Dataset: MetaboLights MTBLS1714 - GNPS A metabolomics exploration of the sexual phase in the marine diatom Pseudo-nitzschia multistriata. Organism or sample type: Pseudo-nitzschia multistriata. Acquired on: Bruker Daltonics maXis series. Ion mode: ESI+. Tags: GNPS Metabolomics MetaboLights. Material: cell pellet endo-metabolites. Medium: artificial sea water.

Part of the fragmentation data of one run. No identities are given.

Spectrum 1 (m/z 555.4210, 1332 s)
271.179 3.6
285.254 3.4
553.359 2.5
553.499 2.8
555.421 100.0

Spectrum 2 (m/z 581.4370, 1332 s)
133.092 2.0
193.128 2.4
271.179 3.2
311.271 3.7
327.206 4.4
333.252 2.3
581.437 100.0

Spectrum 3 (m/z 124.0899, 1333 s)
62.933 4.3
64.931 4.5
77.042 2.2
82.069 3.3
83.065 4.8
106.071 3.4
107.078 2.3
122.102 44.9
124.093 100.0

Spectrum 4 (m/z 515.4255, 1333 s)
193.129 100.0
194.132 10.9
237.120 30.7
238.124 3.2
515.427 3.6

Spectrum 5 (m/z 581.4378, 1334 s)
193.129 1.9
271.178 2.8
305.223 1.7
311.270 2.3
327.207 3.0
328.210 1.4
333.255 1.5
581.439 100.0

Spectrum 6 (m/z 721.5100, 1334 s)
469.296 2.3
493.294 5.7
721.510 100.0

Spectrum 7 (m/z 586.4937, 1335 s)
389.223 6.9
586.494 100.0

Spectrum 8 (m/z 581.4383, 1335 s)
89.064 5.3
581.438 100.0

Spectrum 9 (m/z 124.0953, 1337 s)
62.932 5.3
64.931 6.1
79.058 2.3
83.065 5.6
106.071 3.8
121.972 2.1
122.102 43.9
124.093 100.0

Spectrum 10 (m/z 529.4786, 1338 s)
275.127 2.3
293.138 15.1
294.144 2.0
311.150 2.5
527.462 13.2
529.478 100.0

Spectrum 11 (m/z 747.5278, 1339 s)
493.294 4.7
495.309 2.5
745.514 3.7
747.527 100.0

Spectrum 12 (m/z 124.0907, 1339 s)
62.933 6.5
64.931 5.0
77.043 2.6
83.065 5.5
106.070 4.4
107.079 2.3
122.102 44.9
124.093 100.0

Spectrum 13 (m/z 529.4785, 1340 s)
275.126 2.3
293.138 17.9
294.142 2.4
311.150 2.9
527.461 5.9
529.478 100.0

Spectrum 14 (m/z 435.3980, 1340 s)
283.274 9.3
340.335 10.2
433.381 3.7
435.397 100.0

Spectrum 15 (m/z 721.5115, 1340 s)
469.296 2.7
493.296 4.6
721.510 100.0

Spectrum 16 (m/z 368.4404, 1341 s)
368.440 100.0

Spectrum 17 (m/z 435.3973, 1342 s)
137.104 2.7
180.146 3.2
283.274 12.8
284.278 2.9
340.335 15.9
341.338 2.8
433.382 3.3
435.397 100.0

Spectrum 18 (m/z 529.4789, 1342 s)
191.113 2.5
275.127 8.3
293.138 50.3
294.142 5.9
311.150 7.3
527.463 8.4
529.478 100.0

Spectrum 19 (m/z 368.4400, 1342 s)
368.440 100.0

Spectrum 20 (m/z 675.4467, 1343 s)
607.454 1.9
675.446 100.0

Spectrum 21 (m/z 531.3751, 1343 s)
191.113 5.9
253.116 3.3
275.127 12.4
276.131 2.9
293.138 100.0
294.142 14.7
311.149 13.5
529.440 3.2
529.478 96.2
531.375 63.0

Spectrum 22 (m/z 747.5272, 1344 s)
73.033 1.3
85.033 1.6
93.075 1.1
469.293 1.7
493.296 2.5
519.310 2.5
747.526 100.0

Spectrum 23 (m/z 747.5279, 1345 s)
69.037 1.1
73.032 1.3
79.059 0.9
85.033 1.5
97.033 1.4
469.295 1.7
493.296 1.1
519.311 4.1
520.316 1.0
747.526 100.0

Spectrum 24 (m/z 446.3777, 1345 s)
69.074 2.0
96.086 1.8
97.070 1.4
109.107 1.4
137.103 2.3
140.114 24.2
141.117 2.5
165.099 29.0
166.102 2.2
444.356 2.9
446.377 100.0

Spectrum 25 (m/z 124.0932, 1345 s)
62.932 6.5
64.931 5.9
79.059 3.7
82.069 2.6
83.065 5.5
106.070 4.2
121.972 3.1
122.103 44.6
124.093 100.0

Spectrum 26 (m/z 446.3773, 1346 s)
67.058 1.3
69.074 1.6
97.070 1.3
109.107 1.8
119.091 1.3
122.079 1.5
137.103 5.9
140.114 23.1
141.117 1.6
165.099 51.0
166.102 5.3
429.389 1.1
444.355 2.7
446.377 100.0

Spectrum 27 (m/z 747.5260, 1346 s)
81.074 1.3
85.033 1.4
469.293 3.0
519.311 4.4
747.527 100.0

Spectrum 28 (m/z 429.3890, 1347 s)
71.090 6.4
81.074 3.8
85.106 5.3
91.059 3.8
107.091 3.8
109.107 5.2
135.087 2.9
137.104 7.8
149.103 9.0
163.120 14.6
165.099 100.0
166.102 6.0
175.120 3.9
176.090 3.0
177.099 9.0
191.115 11.7
201.137 4.1
205.131 10.6
219.148 7.2
233.163 5.2
247.180 3.1
275.211 2.9
289.229 4.3
317.260 2.9
324.259 19.3
325.264 5.2
393.332 22.8
394.334 4.9
429.388 31.9

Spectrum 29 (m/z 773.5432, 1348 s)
495.314 4.8
519.312 3.1
773.544 100.0

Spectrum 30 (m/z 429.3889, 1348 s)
81.074 5.0
85.105 4.7
95.090 4.1
107.091 5.1
109.106 4.7
135.086 5.1
137.102 5.8
149.104 11.5
163.120 16.1
165.099 100.0
166.102 12.0
177.099 6.9
191.116 8.5
201.137 4.1
205.131 16.1
219.149 7.0
233.163 5.0
275.211 4.3
324.259 33.6
325.264 7.8
393.332 51.7
394.335 11.1
429.389 33.9

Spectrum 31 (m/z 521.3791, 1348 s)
228.159 5.0
335.175 4.7
391.240 65.4
392.244 17.7
393.248 5.2
417.292 5.5
432.316 100.0
433.320 34.7
434.323 4.5
519.422 4.2
519.491 5.9

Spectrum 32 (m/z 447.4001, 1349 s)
109.106 5.5
119.092 5.4
137.103 7.4
140.113 26.2
165.099 100.0
166.103 11.3
445.418 10.2

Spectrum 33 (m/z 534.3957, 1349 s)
81.074 12.5
123.123 25.1
153.059 3.5
191.114 5.2
365.281 100.0
366.284 17.5
487.393 62.4
488.397 17.4
489.373 7.5
489.401 3.1
532.411 3.7
532.495 5.5
534.396 45.0

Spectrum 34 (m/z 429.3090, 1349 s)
90.982 4.4
158.972 4.8
165.098 21.4
226.962 5.5
324.259 55.3
325.264 11.4
393.331 100.0
394.334 26.9
429.310 4.5

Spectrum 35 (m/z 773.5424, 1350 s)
495.311 4.8
773.543 100.0

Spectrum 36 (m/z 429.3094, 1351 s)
90.981 4.4
158.971 5.6
165.099 4.2
226.961 6.5
323.251 3.7
324.259 52.8
325.263 12.2
326.267 1.9
393.331 100.0
394.335 21.5
395.330 3.0

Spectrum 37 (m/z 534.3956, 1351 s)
81.074 17.0
123.123 27.0
124.095 4.6
130.166 4.2
191.113 7.3
365.280 100.0
366.284 23.9
487.393 67.9
488.396 16.2
489.373 7.5
532.411 6.7
532.498 8.7
534.395 42.6

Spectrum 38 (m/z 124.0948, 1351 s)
62.932 8.5
64.931 6.7
79.058 3.6
82.069 2.8
83.064 6.0
106.070 3.4
107.079 3.3
122.103 50.3
124.093 100.0

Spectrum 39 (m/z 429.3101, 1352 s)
69.074 1.6
90.981 2.2
158.972 4.2
226.962 3.3
323.252 3.8
324.259 60.3
325.264 14.2
326.265 2.6
359.231 1.8
393.332 100.0
394.335 23.2
395.330 2.7
429.311 1.3

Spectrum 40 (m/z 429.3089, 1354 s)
90.981 3.7
158.972 4.0
226.961 4.0
323.251 4.0
324.259 57.1
325.264 15.1
393.332 100.0
394.335 24.3
395.330 4.7
